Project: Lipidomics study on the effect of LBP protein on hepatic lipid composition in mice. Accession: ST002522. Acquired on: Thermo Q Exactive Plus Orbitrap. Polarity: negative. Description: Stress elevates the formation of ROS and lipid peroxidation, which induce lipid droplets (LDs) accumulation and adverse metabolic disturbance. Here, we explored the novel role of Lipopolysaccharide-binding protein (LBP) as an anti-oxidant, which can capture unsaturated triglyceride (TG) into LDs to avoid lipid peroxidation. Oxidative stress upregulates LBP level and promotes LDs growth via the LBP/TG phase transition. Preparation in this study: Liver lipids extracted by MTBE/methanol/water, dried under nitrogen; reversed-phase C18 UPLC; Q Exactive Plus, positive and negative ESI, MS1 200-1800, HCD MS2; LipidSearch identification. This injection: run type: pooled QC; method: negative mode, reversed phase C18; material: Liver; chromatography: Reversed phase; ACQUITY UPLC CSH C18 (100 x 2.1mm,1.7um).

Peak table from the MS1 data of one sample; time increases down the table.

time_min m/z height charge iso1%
8.46 265.1478 2.4e6 - -
8.46 480.3098 2.4e6 1 33
8.46 530.3536 2.3e6 - -
8.46 485.2728 2.2e6 - -
8.46 735.4977 2.1e6 - -
8.46 486.2796 2.0e6 1 29
8.46 698.4407 1.7e6 1 40
8.46 906.6175 1.6e6 1 51
8.46 452.2784 1.6e6 1 31
8.48 920.5668 2.1e7 1 61
8.48 750.5069 2.0e7 1 49
8.48 248.9730 2.5e6 1 19
8.48 691.5397 2.1e6 1 46
8.48 530.2702 1.9e6 1 45
8.50 712.4928 2.5e7 1 43
8.50 505.3506 1.6e6 - -
8.52 790.5397 4.1e7 1 50
8.52 585.3298 6.0e6 1 45
8.52 759.5191 2.6e6 1 46
8.54 732.4980 2.0e6 1 42
8.54 700.4924 1.6e6 1 39
8.56 776.5457 2.8e7 1 48
8.56 902.5930 1.6e6 1 54
8.59 834.5290 5.0e6 1 63
8.59 818.5344 1.8e6 1 43
8.61 766.5404 4.7e6 1 33
8.61 821.5350 2.4e6 1 50
8.63 826.5607 5.1e8 1 50
8.63 1608.1216 1.4e7 1 101
8.63 206.6401 6.0e6 2 14
8.63 206.8909 2.9e6 - -
8.63 206.6463 2.5e6 2 18
8.65 885.5502 2.8e8 1 52
8.65 1544.0698 1.6e7 1 104
8.65 221.3875 3.2e6 - -
8.65 1667.1121 2.6e6 1 109
8.67 1649.0654 2.8e6 1 111
8.69 762.5081 8.0e8 1 49
8.69 1526.0227 2.5e7 1 89
8.71 900.5646 1.7e6 - -
8.71 830.4970 1.6e6 1 66
8.73 1570.0847 4.5e6 1 105
8.73 864.5768 2.4e6 1 56
8.73 746.5141 1.8e6 - -
8.75 852.5763 9.5e7 1 51
8.75 870.5491 4.0e6 1 43
8.75 1552.0383 3.3e6 1 98
8.75 1596.0984 1.7e6 - -
8.77 788.5242 2.6e8 1 51
8.77 747.5189 8.8e7 1 45
8.77 580.4953 7.1e6 1 44
8.79 1547.0882 6.3e6 1 56
8.79 861.5500 5.1e6 1 52
8.79 1520.0689 4.3e6 1 73
8.79 834.5674 2.5e6 1 59
8.79 1584.1204 1.9e6 1 80
8.83 802.5604 7.3e8 1 47
8.83 1560.1219 3.3e7 1 94
8.83 200.6401 8.2e6 2 13
8.83 742.5399 6.5e6 1 46
8.83 200.6460 4.0e6 2 12
8.83 200.8908 3.7e6 - -
8.83 896.5658 2.4e6 1 74
8.83 803.6528 2.1e6 - -
8.83 200.8969 1.9e6 - -
8.85 766.5390 2.4e6 1 52
8.85 699.4971 1.9e6 1 53
8.88 797.5347 7.3e6 1 45
8.88 744.5650 5.4e6 1 40
8.88 749.5804 2.9e6 1 48
8.88 794.5358 2.5e6 1 61
8.90 864.5766 9.8e6 1 58
8.90 814.5384 3.1e6 1 51
8.92 828.5765 1.4e8 1 50
8.92 810.5293 9.3e6 1 53
8.92 1586.1364 4.4e6 1 96
8.92 1173.7602 2.8e6 - -
8.92 846.5508 2.7e6 1 46
8.92 207.1441 1.6e6 - -
8.94 688.4923 3.2e6 1 37
8.96 1496.0699 5.7e6 1 101
8.96 1522.0849 3.7e6 1 108
8.98 738.5082 5.3e8 1 46
8.98 1478.0227 1.2e7 1 86
8.98 1175.7767 6.0e6 1 76
8.98 836.5813 2.9e6 1 38
8.98 806.4967 2.5e6 1 44
8.98 1221.7834 1.6e6 1 78
9.03 1504.0383 3.4e6 1 90
9.03 761.5828 2.5e6 1 46
9.05 840.5767 5.4e6 1 45
9.05 776.5205 2.7e6 - -
9.05 862.5963 2.7e6 1 49
9.05 606.5109 2.1e6 1 48
9.05 742.5432 1.6e6 - -
9.07 764.5237 3.1e8 1 48
9.07 773.5339 3.2e7 1 48
9.07 887.5659 5.0e6 1 58
9.07 1530.0538 4.8e6 1 97
9.07 832.5114 2.0e6 1 58
9.09 852.5763 3.0e7 1 51
9.09 790.5362 8.0e6 1 49
9.09 1548.0991 1.9e6 1 84
9.12 797.6045 2.4e6 1 50
9.12 896.5662 1.6e6 - -
9.14 810.5669 5.3e6 1 55
9.16 714.5082 4.0e8 1 44
9.16 1430.0235 8.3e6 1 85
9.16 782.4958 2.6e6 1 43
9.16 1498.0842 2.5e6 1 72
9.16 1480.0371 1.7e6 1 90
9.18 746.5135 5.9e7 1 50
9.18 899.5662 2.9e6 1 55
9.18 1462.0253 2.0e6 1 95
9.20 575.5391 6.0e6 1 38
9.22 776.5238 3.9e7 1 50
9.22 840.5765 2.7e7 1 55
9.25 568.4952 1.9e7 1 37
9.25 1456.0386 1.8e6 1 75
9.26 740.5239 1.9e8 1 46
9.26 772.5291 1.7e7 - -
9.26 1482.0531 2.4e6 1 95
9.26 808.5119 1.8e6 1 57
9.26 866.5925 1.7e6 1 59
9.31 761.5353 2.5e6 - -
9.33 812.5814 1.3e7 1 50
9.35 748.5283 6.4e6 1 42
9.35 752.5243 4.3e6 1 46
9.35 799.5498 1.9e6 1 61
9.35 598.5058 1.7e6 1 36
9.38 764.5238 6.4e7 1 49
9.38 838.5972 1.3e7 1 53
9.40 816.5768 3.3e7 1 51
9.42 887.5658 2.3e6 1 47
9.44 854.5925 1.2e7 1 54
9.47 878.5918 3.5e8 1 55
9.47 1712.1849 8.1e6 1 112
9.47 219.6480 3.9e6 2 16
9.47 946.5804 2.5e6 1 50
9.47 952.5927 2.1e6 1 63
9.47 219.8987 2.1e6 - -
9.47 219.6549 1.6e6 2 16
9.49 904.6081 2.7e6 1 66
9.51 722.5134 1.2e8 1 46
9.51 1556.1071 2.1e6 1 95
9.53 922.5823 1.7e7 1 55
9.53 788.5816 1.9e6 1 47
9.56 752.5237 6.2e7 1 47
9.56 748.5291 5.3e7 1 46
9.56 766.5388 1.2e7 1 47
9.60 846.5486 1.9e6 1 50
9.63 778.5607 1.9e8 1 46
9.63 775.5980 3.7e7 1 48
9.63 1512.1204 2.9e6 1 82
9.63 718.5397 1.8e6 1 48
9.65 774.5454 4.1e6 - -
9.65 1538.1370 2.2e6 1 99
9.69 818.5707 3.5e6 1 47
9.71 804.5761 5.0e8 1 48
9.71 1564.1530 1.5e7 1 98
9.71 201.1440 5.6e6 2 13
9.71 744.5558 4.5e6 1 43
9.71 872.5636 3.0e6 1 45
9.71 201.3948 2.7e6 - -
9.71 201.1500 2.4e6 2 12
9.71 725.5314 1.7e6 - -
9.73 728.5242 1.2e7 1 45
9.73 698.5133 8.9e6 1 39
9.73 750.5430 4.1e6 1 38
9.73 760.5294 2.9e6 1 49
9.75 1614.1685 9.2e6 1 93
9.78 854.5920 4.2e8 1 52
9.78 1664.1850 9.0e6 1 103
9.78 213.6480 4.8e6 2 16
9.78 213.8988 2.5e6 - -
9.78 213.6546 2.0e6 - -
9.78 922.5792 1.5e6 - -
9.82 1600.1317 1.4e7 1 95
9.82 928.5918 3.5e6 1 61
9.84 790.5396 7.0e8 1 49
9.84 1582.0855 1.4e7 1 101
9.84 880.6073 1.1e7 1 55
9.84 816.5546 5.7e6 1 56
9.84 1550.1157 3.1e6 1 75
9.86 582.5107 2.7e8 1 39
9.86 1328.0502 6.5e6 1 87
9.86 536.5046 5.8e6 1 37
9.86 858.5269 2.4e6 1 57
9.89 898.5820 1.7e7 1 51
9.89 775.5505 8.9e6 1 44
9.89 572.4821 4.9e6 1 32
9.89 599.5010 3.1e6 1 26
9.89 650.4977 1.8e6 1 36
9.93 736.5293 1.9e6 1 54
9.96 1576.1329 2.3e6 1 101
9.96 1640.1861 1.6e6 1 88
9.98 830.5920 5.3e8 1 50
9.98 748.5287 6.1e6 1 49
9.98 770.5701 4.8e6 1 47
9.98 207.8987 2.9e6 - -
